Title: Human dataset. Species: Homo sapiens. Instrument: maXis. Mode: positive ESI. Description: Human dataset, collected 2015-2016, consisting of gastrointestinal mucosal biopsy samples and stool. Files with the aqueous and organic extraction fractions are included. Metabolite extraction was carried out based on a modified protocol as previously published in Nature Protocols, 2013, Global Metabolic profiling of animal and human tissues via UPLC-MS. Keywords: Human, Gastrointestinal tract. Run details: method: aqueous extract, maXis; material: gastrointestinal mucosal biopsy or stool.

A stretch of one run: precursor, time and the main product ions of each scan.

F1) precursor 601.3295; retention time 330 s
abundant [40-100%]: 601.3312
less abundant [10-40%]: 599.3266, 599.6564
low abundance [0-10%]: 166.0895, 144.0760, 177.1110, 188.1006, 277.0937, 133.0851, 210.1152, 262.1204, 227.1035, 221.1371, 199.1181, 233.0645, 265.1595, 570.3012

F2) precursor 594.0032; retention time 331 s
abundant [40-100%]: 133.0857, 166.0894, 144.0753, 177.1107, 131.0571
less abundant [10-40%]: 188.1001, 571.9814, 221.1353, 210.1142, 232.1272, 199.0949, 463.2451, 572.6543, 146.0932, 559.2927, 240.1012, 479.2418, 233.0706, 174.0730, 494.2725, 306.1441

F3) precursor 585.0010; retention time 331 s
abundant [40-100%]: 133.0858, 177.1113, 144.0766
less abundant [10-40%]: 166.0894, 188.1031, 124.0804, 221.1353, 129.1061, 525.2873, 102.0669, 437.2306, 331.1753, 190.1158, 146.0904, 349.1798, 174.0727, 347.1658, 111.0415, 175.0927, 480.2382, 507.2831, 120.0834, 479.2608, 207.0719, 159.0892, 393.2084

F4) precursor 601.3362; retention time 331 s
abundant [40-100%]: 601.3312
less abundant [10-40%]: 599.6588, 599.3256, 144.0750, 133.0854, 177.1126, 188.1003, 221.1389, 124.0809, 166.0896, 155.0974, 102.0674
low abundance [0-10%]: 146.0931, 287.1563, 375.1943, 168.1039, 437.2220, 584.6641, 262.1307, 359.1790, 243.1205, 349.1830, 305.1528, 175.0916

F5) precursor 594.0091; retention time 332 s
abundant [40-100%]: 133.0855, 144.0745, 177.1108
less abundant [10-40%]: 124.0796, 221.1374, 166.0866, 102.0670, 152.0548, 174.0713, 188.1029, 146.0927, 155.0994, 178.1194, 572.3180, 592.3104, 507.2702, 232.1273, 331.1723, 111.0727
low abundance [0-10%]: 380.1883, 137.0638, 165.0807, 285.1347, 591.3140, 265.1652, 481.2564, 207.0132, 189.0423, 221.0737

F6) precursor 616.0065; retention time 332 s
abundant [40-100%]: 616.0080
less abundant [10-40%]: 614.0016, 614.3346
low abundance [0-10%]: 133.0865, 177.1100, 144.0754, 166.0879, 210.1149, 188.1025, 240.1182, 221.1258, 129.0425, 277.0929, 375.2010, 232.1309, 276.1568, 254.1408, 599.6477, 507.2640

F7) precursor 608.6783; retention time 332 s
abundant [40-100%]: 144.0757, 166.0897, 133.0860, 177.1114, 210.1140, 188.1032, 221.1407
less abundant [10-40%]: 586.6504, 233.0685, 254.1382, 131.0574, 152.0587, 331.1763, 151.0567, 175.0948, 174.0713, 218.0997, 251.0793, 306.1461, 139.0512, 102.0672, 199.0942, 265.1609, 243.1154

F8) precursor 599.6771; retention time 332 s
abundant [40-100%]: 133.0854, 177.1101, 144.0755, 102.0674
less abundant [10-40%]: 124.0787, 221.1351, 146.0935, 188.1040, 166.0909, 155.0950, 134.0888, 111.0458, 120.0498, 210.1081, 569.3139, 131.0688, 265.1664, 552.3068, 232.1279, 243.1185, 349.1898, 125.0785

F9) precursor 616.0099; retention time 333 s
abundant [40-100%]: 616.0089
less abundant [10-40%]: 614.3381, 614.0013, 144.0753, 133.0852, 177.1112, 166.0888, 210.1165
low abundance [0-10%]: 188.1014, 221.1360, 124.0788, 393.2102, 146.0919, 437.2388, 613.3419, 102.0666, 129.0994, 611.3250, 122.0614, 529.7817, 233.0708, 481.2747

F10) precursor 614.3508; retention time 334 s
abundant [40-100%]: 133.0848, 144.0753, 177.1110, 166.0892, 124.0802
less abundant [10-40%]: 102.0689, 331.1708, 438.2472, 393.2094, 221.1416, 190.1132, 277.0963, 349.1757, 146.0921, 168.1064, 188.1054, 507.2771, 210.1103, 525.2799, 437.2403, 586.6504, 173.0924, 155.0806, 391.2055

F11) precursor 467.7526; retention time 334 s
abundant [40-100%]: 233.0684, 466.2486, 277.0950, 189.0445, 174.0742, 196.0867, 139.0311, 144.0763, 321.1255, 140.0317, 218.0943, 102.0656, 133.0859, 161.0446, 124.0826, 177.1107, 207.0547, 148.0372, 467.7504, 175.0843
less abundant [10-40%]: 111.0415, 139.0516, 393.2122, 131.0612, 152.0576, 166.0902, 271.1290, 447.2244

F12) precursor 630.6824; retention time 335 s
abundant [40-100%]: 630.6818
less abundant [10-40%]: 629.0096, 628.6750, 177.1105, 133.0859, 144.0766
low abundance [0-10%]: 166.0872, 210.1142, 188.1030, 110.0721, 436.2270, 221.1368, 613.9977, 111.0436, 129.0515, 515.7936, 102.0686, 231.1161, 349.1873, 199.0661, 613.3394, 232.1266, 134.0896, 178.1116, 124.0805

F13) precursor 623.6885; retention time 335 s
abundant [40-100%]: 622.0283
less abundant [10-40%]: 540.0042
low abundance [0-10%]: 475.9920, 477.9889, 455.9870, 558.0156, 393.9702, 133.0853

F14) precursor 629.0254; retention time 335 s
abundant [40-100%]: 177.1104, 133.0850, 166.0889, 144.0754
less abundant [10-40%]: 124.0782, 188.1004, 168.1032, 102.0666, 221.1369, 199.1228, 613.3229, 283.1771, 233.0705, 331.1718, 196.0852, 178.1152, 277.0962, 199.0934, 210.1158, 175.0944

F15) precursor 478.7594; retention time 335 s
abundant [40-100%]: 133.0848, 152.0574, 233.0661, 477.2553, 174.0699, 144.0749, 177.1112, 478.7569, 196.0873, 277.0942, 145.0180, 166.0899, 207.0524
less abundant [10-40%]: 475.7468, 102.0637, 148.0358, 454.2383, 137.0582, 205.0888, 139.0517, 161.0431, 139.0329, 321.1120

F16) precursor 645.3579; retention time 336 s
abundant [40-100%]: 645.3585
less abundant [10-40%]: 643.6854, 643.3536, 133.0857, 166.0874, 177.1105, 144.0762
low abundance [0-10%]: 221.1381, 124.0799, 232.1297, 188.1042, 613.3233, 463.2367, 143.0687, 210.1168, 265.1595, 369.1430, 569.3134, 642.6995, 405.2090

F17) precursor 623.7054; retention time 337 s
abundant [40-100%]: 622.0284
less abundant [10-40%]: 540.0073
low abundance [0-10%]: 477.9885, 558.0164

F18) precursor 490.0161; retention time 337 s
abundant [40-100%]: 133.0862, 139.0329, 490.0167, 177.1127, 166.0884, 174.0716, 144.0770, 233.0677, 152.0561, 189.0434, 131.0578, 277.0949, 221.1394, 321.1190, 488.5082, 481.2636, 240.1130, 488.2596
less abundant [10-40%]: 437.2319, 145.0175, 196.0836, 111.0416, 137.0605, 161.0657, 199.0942, 218.0973

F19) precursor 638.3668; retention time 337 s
abundant [40-100%]: 133.0862, 177.1114, 144.0749, 124.0807
less abundant [10-40%]: 102.0669, 188.1019, 221.1346, 166.0884, 146.0942, 174.0682, 155.0979, 232.1273, 134.0864, 262.1292, 277.1013, 129.1012, 131.0743, 287.1449, 182.0585, 616.0094, 196.0873, 254.1441, 103.0716, 397.2196, 419.1967, 463.2444, 220.1071, 240.1157, 567.3154, 131.0569, 167.0890, 178.1135
low abundance [0-10%]: 115.0719

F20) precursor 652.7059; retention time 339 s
abundant [40-100%]: 133.0846, 177.1119
less abundant [10-40%]: 144.0759, 188.1032, 102.0673, 124.0801, 155.0989, 146.0926, 129.1022, 166.0892, 630.6748, 375.2025, 371.2222, 175.0968, 221.1380, 298.1719, 232.1323, 631.3585, 567.2928, 131.0707, 174.0710, 485.2729
low abundance [0-10%]: 210.1161, 420.2200, 631.3192

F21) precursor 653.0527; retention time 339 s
abundant [40-100%]: 133.0857, 124.0794, 177.1117, 144.0767, 175.0952
less abundant [10-40%]: 187.1451, 102.0688, 221.1360, 146.0925, 188.1018, 155.0970, 350.1782, 174.0736, 199.0964, 136.0752, 131.0685, 166.0892, 129.1019, 137.0615, 525.9793, 215.1364, 232.1269, 201.1127, 171.0769, 277.0943, 134.0863, 196.0812, 325.2136, 196.1453, 168.1028, 573.8181, 283.1675, 300.1512, 438.2313, 602.0209

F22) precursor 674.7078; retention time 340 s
abundant [40-100%]: 674.7074
less abundant [10-40%]: 177.1107, 133.0858, 673.0402, 672.7045, 144.0748, 166.0900
low abundance [0-10%]: 146.0930, 188.1045, 124.0787, 110.0712, 210.1158, 437.2278, 658.3615, 102.0671, 221.1364, 349.1628, 287.1456, 207.1150, 199.0941, 292.1314, 155.0936, 640.3052, 265.1529, 613.3340, 161.0486, 195.0579, 235.1303

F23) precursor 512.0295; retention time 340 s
abundant [40-100%]: 512.0283, 133.0853, 144.0750, 510.2742, 177.1111, 510.5245, 174.0712
less abundant [10-40%]: 166.0908, 189.0437, 233.0687, 102.0645, 137.0621, 221.1366, 145.0159, 152.0590, 481.2517, 262.1285, 277.0952, 138.0331, 188.1040, 131.0590, 437.2314, 205.0733, 146.0952, 183.0592

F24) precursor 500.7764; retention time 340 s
abundant [40-100%]: 133.0860, 102.0655, 177.1103
less abundant [10-40%]: 166.0867, 144.0764, 152.0593, 233.0678, 155.0984, 124.0786, 130.0459, 196.0869, 175.0899, 139.0483, 161.0436, 145.0208, 482.2649, 393.2120, 221.1352, 500.7743, 139.0378, 189.0451, 169.1145, 174.0701, 497.7545, 498.0365

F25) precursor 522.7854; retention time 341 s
abundant [40-100%]: 522.7853, 133.0855, 521.2809, 144.0765, 174.0712, 177.1116
less abundant [10-40%]: 188.1021, 277.0943, 262.1226, 189.0426, 139.0344, 233.0713, 207.0526, 196.0836, 284.1371, 519.7741, 166.0884, 145.0199, 350.1821, 240.1095, 520.2772, 139.0507

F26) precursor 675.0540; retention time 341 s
abundant [40-100%]: 133.0852, 144.0760, 177.1120, 124.0794, 672.7025, 673.0393, 673.3820, 102.0671
less abundant [10-40%]: 166.0911, 168.1085, 188.1037, 110.0719, 146.0929, 178.1127, 221.1356, 595.3336, 672.0582, 129.1009, 232.1258, 115.0791, 161.0399, 190.1172, 444.1907, 175.0917, 117.0904, 125.0763, 428.8394, 525.2840, 134.0951

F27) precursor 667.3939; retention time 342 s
abundant [40-100%]: 133.0854, 144.0756, 124.0797, 177.1123
less abundant [10-40%]: 129.1028, 102.0667, 622.0292, 166.0889, 155.0976, 146.0921, 210.1143, 188.0996, 221.1386, 157.0972, 136.0769, 120.0776, 110.0715, 117.0958, 219.1219, 137.0661, 131.0578, 573.8155, 196.0823, 134.0868, 159.0930, 186.1224
low abundance [0-10%]: 419.2102, 195.1122, 518.2651, 257.1918, 636.6804, 199.1239

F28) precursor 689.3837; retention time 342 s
abundant [40-100%]: 689.3821
less abundant [10-40%]: 133.0854, 177.1102, 687.3790, 687.7134, 144.0758, 124.0815
low abundance [0-10%]: 221.1320, 146.0922, 210.1148, 188.1005, 166.0883, 657.3727, 265.1595, 110.0691, 103.0736, 655.3522, 129.1043, 168.1063, 347.1680, 331.1792, 178.1145, 419.2182, 665.3625, 332.2034

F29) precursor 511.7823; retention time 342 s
abundant [40-100%]: 133.0852, 177.1104, 144.0755, 233.0679, 510.2755, 124.0788, 102.0664, 166.0906, 511.7750
less abundant [10-40%]: 139.0300, 174.0701, 131.0642, 161.0625, 152.0599, 393.2116, 138.0324, 221.1398, 146.0926, 196.0808, 481.2612, 111.0709, 188.1038, 122.0601, 207.0513

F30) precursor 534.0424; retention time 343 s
abundant [40-100%]: 534.0446, 532.5378, 177.1116, 133.0862, 144.0748, 152.0609, 532.2858
less abundant [10-40%]: 188.1006, 131.0606, 175.0839, 166.0901, 139.0325, 190.1215, 525.2859, 233.0712, 277.0918, 262.1302, 240.1131, 210.1132, 284.1396, 189.0403, 207.0534, 251.0759, 122.0629, 137.0620

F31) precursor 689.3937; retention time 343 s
abundant [40-100%]: 133.0855, 687.7159, 177.1093, 166.0890, 144.0780
less abundant [10-40%]: 188.1032, 687.3765, 221.1364, 102.0673, 175.1013, 210.1120, 186.1212, 146.0914, 331.1750, 393.2121, 639.3227, 391.1935, 613.3619, 131.0683, 622.0200, 540.0033, 602.3041, 124.0804, 155.1013, 240.1341, 159.1057, 525.2817, 168.1091, 265.8169, 487.7679

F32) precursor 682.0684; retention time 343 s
abundant [40-100%]: 133.0857, 622.0243, 102.0662, 177.1113, 144.0744
less abundant [10-40%]: 188.1016, 166.0898, 155.0954, 221.1348, 196.0812, 660.3596, 262.1329, 124.0793, 232.1321, 167.0962, 201.1200, 639.3506, 136.0755, 276.1463, 419.2101, 680.3802, 129.1006, 497.1974, 402.1971, 404.2153, 570.5605, 378.1719, 120.0463, 524.5313, 192.0969

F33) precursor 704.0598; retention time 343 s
abundant [40-100%]: 704.0573
less abundant [10-40%]: 702.0513, 644.0125, 177.1126, 144.0775, 124.0796, 129.1019, 133.0871, 702.3889, 166.0884, 155.1005, 136.0744
low abundance [0-10%]: 481.2576, 183.1106, 232.1234, 188.1029, 242.1484, 657.3749, 676.3821, 304.1100, 120.0828, 149.0770, 287.1446, 168.1053, 243.1112, 347.1634, 668.9055, 146.0959, 254.1369, 244.0893, 419.2233, 689.3437, 260.1049, 359.1591, 203.0719, 175.1178

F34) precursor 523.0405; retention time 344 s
abundant [40-100%]: 133.0855, 177.1102, 124.0790
less abundant [10-40%]: 102.0675, 521.5329, 144.0766, 166.0880, 521.2821, 196.0853, 221.1386, 233.0676, 115.0764, 174.0684, 137.0615, 188.0991, 510.2670, 155.1007, 254.1387, 145.0128, 287.1383, 218.0975, 240.1118, 146.0929, 139.0308

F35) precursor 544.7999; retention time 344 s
abundant [40-100%]: 544.7990, 133.0854, 543.2932
less abundant [10-40%]: 144.0763, 166.0885, 177.1120, 277.0948, 188.1016, 146.0930, 174.0720, 131.0578, 189.0420, 437.2359, 210.1182, 168.1079, 233.0688, 117.0905, 438.2306

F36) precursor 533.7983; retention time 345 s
abundant [40-100%]: 133.0857, 102.0675, 177.1115
less abundant [10-40%]: 146.0937, 124.0794, 144.0759, 532.2836, 533.7938, 174.0709, 155.0977, 166.0900, 284.1381, 221.1370, 233.0718, 232.1239, 152.0562, 188.1043, 138.0301, 240.1088, 218.1014, 525.2859
low abundance [0-10%]: 178.1161, 393.2137, 328.6615, 131.0591, 531.2869, 137.0604, 168.1000

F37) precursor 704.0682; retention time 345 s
abundant [40-100%]: 704.0641
less abundant [10-40%]: 129.1012, 177.1124, 166.0842, 644.0114, 702.3909, 144.0747, 133.0842, 702.0521, 243.0724, 188.1496, 175.1154, 188.1009, 526.3336, 223.1542, 102.0590, 210.1171
low abundance [0-10%]: 244.0825, 104.0515, 221.1408, 228.1358, 239.1529, 296.1114, 286.0963, 604.3782, 149.0701, 260.1059, 199.0732, 268.1454, 445.2906, 525.2739, 301.1107, 309.1929, 157.0916, 254.1400, 372.1882

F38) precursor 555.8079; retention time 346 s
abundant [40-100%]: 133.0854, 555.8019, 554.3002, 144.0768, 177.1115, 196.0868, 166.0872, 188.1037
less abundant [10-40%]: 174.0724, 233.0684, 102.0685, 178.1169, 232.1293, 277.0927, 131.0597, 210.1159, 138.0340, 146.0925, 124.0788, 284.1371, 139.0327, 175.0870, 525.2781, 437.2354

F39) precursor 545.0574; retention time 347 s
abundant [40-100%]: 133.0859, 177.1116, 102.0672
less abundant [10-40%]: 124.0799, 543.2973, 543.5429, 144.0764, 155.0972, 146.0930, 168.1057, 196.0845, 152.0600, 166.0889, 481.2735, 207.0570, 117.0883, 138.0284, 137.0617, 148.0558, 188.1010, 212.1297, 232.1288

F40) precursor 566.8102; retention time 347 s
abundant [40-100%]: 566.8122, 144.0768, 133.0859
less abundant [10-40%]: 166.0876, 177.1108, 565.3035, 139.0328, 174.0690, 233.0689, 146.0938, 221.1366, 210.1156, 188.0999, 152.0579, 218.0956, 277.0934, 481.2618, 419.2248, 397.2186, 463.2397, 139.0502, 102.0639, 564.2922
